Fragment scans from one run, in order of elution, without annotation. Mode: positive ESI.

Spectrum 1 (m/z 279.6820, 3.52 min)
220.088 999
192.093 915
120.080 721
191.085 567
203.085 297
202.077 182
205.099 167
221.092 152
204.092 139
193.097 115
235.112 90
190.076 90
110.071 80
206.152 76

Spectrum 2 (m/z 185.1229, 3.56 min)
144.044 999
116.049 624
112.110 294
114.090 235
97.967 234
128.057 176
113.034 173
183.091 166
135.092 130
115.054 120
143.071 79
157.133 76
142.065 75
121.074 74

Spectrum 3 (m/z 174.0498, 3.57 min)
132.044 999
128.048 744
104.048 439
118.064 439
146.059 307
117.056 289
133.047 93
129.046 77
130.064 61
147.067 50
130.039 49
101.002 45
105.052 45
145.076 33

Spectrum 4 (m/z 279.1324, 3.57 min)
220.088 999
192.093 998
191.085 607
120.080 547
203.085 319
202.077 302
204.092 179
205.100 170
221.091 152
193.096 143
103.020 136
110.070 116
219.079 116
130.086 96

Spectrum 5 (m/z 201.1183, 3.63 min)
98.058 999
118.063 679
154.073 653
131.049 438
134.027 430
155.058 430
115.054 367
143.074 362
124.112 358
146.060 346
128.061 329
120.080 325
126.079 299
157.074 299

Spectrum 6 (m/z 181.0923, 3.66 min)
135.091 999
181.096 454
125.070 378
121.075 300
122.082 222
107.060 205
136.098 205
112.110 183
101.002 133
110.975 128
95.059 119
114.090 115
140.106 84
97.969 75

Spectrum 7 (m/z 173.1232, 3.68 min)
128.049 999
132.044 815
118.064 669
104.048 380
117.056 360
146.059 233
129.047 133
133.047 108
115.053 49
116.048 42
144.080 42
102.043 42
160.099 37
130.039 36

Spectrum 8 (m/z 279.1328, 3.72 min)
120.080 999
220.088 845
192.093 719
191.086 504
103.020 282
203.085 236
130.086 163
202.078 161
193.096 138
204.093 137
221.091 127
144.101 126
121.083 120
205.100 114

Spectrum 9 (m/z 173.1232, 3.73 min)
128.049 999
132.044 988
118.064 742
104.048 410
117.056 356
146.059 291
130.064 147
133.047 127
115.051 80
145.076 71
116.047 65
129.048 63
102.045 55
103.052 53

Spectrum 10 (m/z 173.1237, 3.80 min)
132.043 999
128.049 808
118.064 736
104.048 425
146.059 301
129.051 292
117.056 272
130.065 230
115.055 206
169.078 123
101.039 112
105.051 100
119.066 92
133.046 92

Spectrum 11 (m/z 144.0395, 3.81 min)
116.050 999
115.053 149
117.051 125
116.909 93
99.963 63
134.917 63
129.045 60
103.053 47
118.064 43
102.051 41
118.924 41
119.072 41
128.050 37
132.080 37

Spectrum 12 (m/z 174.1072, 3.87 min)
128.048 999
132.044 755
118.064 568
104.049 511
132.102 281
146.058 212
129.051 211
117.056 188
128.105 140
133.047 110
101.038 101
115.054 98
144.044 84
130.066 83

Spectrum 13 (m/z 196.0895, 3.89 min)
98.059 999
154.071 653
181.075 453
123.090 443
107.048 441
124.111 340
135.042 276
108.069 216
130.065 184
112.089 165
169.134 165
157.076 152
120.067 135
128.049 135

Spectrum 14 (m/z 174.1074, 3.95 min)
132.044 999
128.049 894
104.048 432
118.064 395
128.106 349
117.057 262
132.102 244
105.044 170
146.059 143
129.049 141
133.047 108
170.080 83
110.096 60
115.050 59

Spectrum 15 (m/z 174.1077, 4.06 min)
132.044 999
128.049 921
118.065 553
104.048 538
117.055 373
146.061 302
130.064 215
105.043 197
129.048 173
103.054 143
144.044 113
131.060 107
117.069 101
128.108 99

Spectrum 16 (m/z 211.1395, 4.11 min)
154.073 999
98.059 784
138.127 497
183.149 314
114.090 282
153.065 200
155.154 172
155.077 76
126.078 68
120.080 64
127.086 63
137.071 59
112.026 57
99.063 56

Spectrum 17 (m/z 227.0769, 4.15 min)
181.075 999
154.064 572
135.024 244
199.087 236
181.096 231
182.078 182
103.053 162
208.005 120
155.060 112
183.089 103
202.077 96
101.022 92
96.079 89
110.071 89

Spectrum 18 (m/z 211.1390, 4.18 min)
154.073 999
98.059 759
138.127 469
183.149 339
114.090 305
155.153 212
153.065 155
155.078 107
137.070 70
127.086 67
112.026 62
126.078 54
99.062 50
194.117 44

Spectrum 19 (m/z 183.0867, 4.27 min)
115.053 999
168.068 167
142.064 108
116.056 104
140.049 52
141.057 51
181.076 37
167.061 31

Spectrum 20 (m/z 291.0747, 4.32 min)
211.144 999
114.091 140
146.060 124
212.146 113
183.149 102
116.016 81
130.064 78
138.127 74
174.054 58
110.070 53
144.044 53
142.067 47
136.074 44
98.059 42

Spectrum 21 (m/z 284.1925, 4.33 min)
192.092 999
211.144 935
220.088 883
191.085 600
203.085 252
221.092 202
193.097 190
202.078 182
204.093 103
110.070 100
144.042 100
205.101 89
114.091 87
225.159 81

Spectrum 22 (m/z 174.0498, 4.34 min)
132.044 999
128.048 967
118.064 683
104.049 500
146.060 389
117.056 250
130.065 242
129.047 217
133.047 109
101.037 99
103.053 79
119.067 76
105.044 67
130.040 58

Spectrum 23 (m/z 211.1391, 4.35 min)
114.090 999
98.059 886
138.127 651
154.073 496
183.149 322
127.086 106
155.154 102
110.059 99
153.065 96
194.118 85
115.093 73
166.123 71
139.130 65
96.079 46

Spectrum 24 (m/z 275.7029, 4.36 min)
114.090 999
142.085 652
213.159 239
112.086 201
225.170 138
185.165 70
115.094 66
95.059 59
143.089 55
214.163 35

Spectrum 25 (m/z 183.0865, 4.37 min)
115.053 999
168.068 192
142.064 177
116.055 95
140.048 57
169.071 44
141.056 44
181.076 38
156.080 34
129.069 31

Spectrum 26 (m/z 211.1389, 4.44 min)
98.059 999
114.090 658
138.127 594
154.073 350
183.149 270
120.080 113
127.086 101
155.153 97
110.059 73
99.062 58
115.094 57
139.130 54
153.065 48
194.117 46

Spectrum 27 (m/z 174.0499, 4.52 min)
128.049 999
132.044 848
118.064 616
104.048 337
146.059 251
117.056 228
129.046 116
133.048 94
130.064 93
130.039 56
101.037 52
105.046 47
119.067 44
145.076 43

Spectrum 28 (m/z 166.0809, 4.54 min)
103.053 999
120.080 959
121.081 117
104.057 108
105.045 84
95.048 56
119.074 50
120.044 42
149.107 36
107.061 36
115.053 33

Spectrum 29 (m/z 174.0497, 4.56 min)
132.044 999
128.049 876
118.064 507
104.048 446
146.059 267
117.056 254
129.046 117
130.064 81
133.046 56
101.037 54
119.067 40
103.053 33

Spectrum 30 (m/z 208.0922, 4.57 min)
120.080 999
103.053 277
121.083 101

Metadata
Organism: Photorhabdus or Xenorhabdus
Instrument: impact
Preparation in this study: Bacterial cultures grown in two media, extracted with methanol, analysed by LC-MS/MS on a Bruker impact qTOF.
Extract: methanol
Method: Bruker impact qTOF LC-MS/MS
Material: bacterial culture extract
Data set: PhotoXeno Thai screen
Keywords: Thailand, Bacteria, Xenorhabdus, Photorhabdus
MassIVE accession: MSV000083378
